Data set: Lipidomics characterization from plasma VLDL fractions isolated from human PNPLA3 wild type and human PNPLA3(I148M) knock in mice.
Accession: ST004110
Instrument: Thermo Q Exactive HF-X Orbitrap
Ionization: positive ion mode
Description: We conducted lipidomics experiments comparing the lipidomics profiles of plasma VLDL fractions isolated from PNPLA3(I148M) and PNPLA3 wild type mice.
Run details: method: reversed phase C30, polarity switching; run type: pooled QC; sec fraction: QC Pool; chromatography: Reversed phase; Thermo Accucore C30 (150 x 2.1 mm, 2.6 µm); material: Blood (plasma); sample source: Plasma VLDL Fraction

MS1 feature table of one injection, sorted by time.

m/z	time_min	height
916.868	22.78	9.9e5
369.351	22.79	1.6e8
675.678	22.79	3.1e7
701.619	22.79	1.3e7
322.295	22.79	3.6e6
1026.995	22.79	3.0e6
228.196	22.79	3.0e6
674.671	22.79	2.2e6
215.179	22.79	8.0e5
247.242	22.79	7.4e5
658.596	22.79	7.3e5
537.506	22.79	7.3e5
685.624	22.79	8.1e6
366.321	22.79	2.9e6
663.453	22.79	1.9e6
438.378	22.79	1.9e6
666.658	22.79	1.2e6
259.242	22.79	9.5e5
386.377	22.79	8.1e5
203.179	22.79	7.8e5
509.474	22.79	7.4e5
233.226	22.79	7.4e5
293.233	22.79	7.3e5
668.634	22.80	5.7e6
422.341	22.80	3.7e6
680.480	22.80	1.4e6
338.341	22.82	3.5e6
838.822	22.85	8.4e5
890.854	22.87	1.5e6
369.351	23.02	9.0e6
937.006	23.04	7.3e5
908.974	23.07	8.0e5
773.688	23.08	9.9e5
918.885	23.13	7.8e5
892.869	23.24	1.3e6
745.656	23.28	7.5e5
866.853	23.37	7.2e5
255.106	23.39	8.2e5
253.090	23.40	5.9e6
789.682	23.44	1.2e6
234.097	23.55	7.3e5
993.070	24.08	7.4e5
1005.857	24.62	1.1e6
271.151	24.73	2.1e6
285.130	24.78	8.3e5
250.177	24.86	8.2e5
723.601	24.87	9.0e6
408.308	24.95	1.2e6
708.609	24.97	1.2e6
965.038	25.01	7.3e5
1006.860	25.05	8.1e5
725.607	25.13	1.2e6
703.630	25.24	4.5e6
707.606	25.25	2.6e6
721.585	25.25	7.9e5
205.129	25.29	1.1e6
303.117	25.29	1.7e6
202.130	25.29	1.5e6
343.172	25.30	1.8e6
253.127	25.30	9.3e5
275.123	25.30	7.9e5
225.096	25.32	6.1e6
327.250	25.32	2.9e6
215.150	25.32	1.3e6
355.281	25.32	9.1e5
213.087	25.32	8.8e5
239.111	25.33	2.2e7
203.114	25.33	7.0e6
201.134	25.33	5.9e6
209.101	25.33	5.2e6
253.165	25.33	3.6e6
213.134	25.33	2.2e6
273.166	25.33	1.9e6
206.103	25.33	1.5e6
218.133	25.33	1.5e6
208.119	25.33	1.5e6
281.197	25.33	1.1e6
251.111	25.33	8.7e5
371.276	25.33	1.2e6
267.181	25.33	1.1e6
301.161	25.33	8.9e5
255.085	25.34	1.4e6
285.166	25.34	1.0e6
217.129	25.35	1.6e7
239.150	25.35	4.5e6
241.166	25.35	1.1e6
255.156	25.35	9.7e5
323.145	25.35	9.2e5
209.140	25.36	2.8e6
353.154	25.36	1.6e6
229.129	25.36	1.6e6
325.198	25.36	1.3e6
253.202	25.36	1.3e6
337.160	25.36	1.1e6
267.217	25.36	1.1e6
313.198	25.36	8.8e5
329.193	25.36	8.7e5
265.165	25.36	8.1e5
255.181	25.36	7.4e5
269.160	25.36	7.4e5
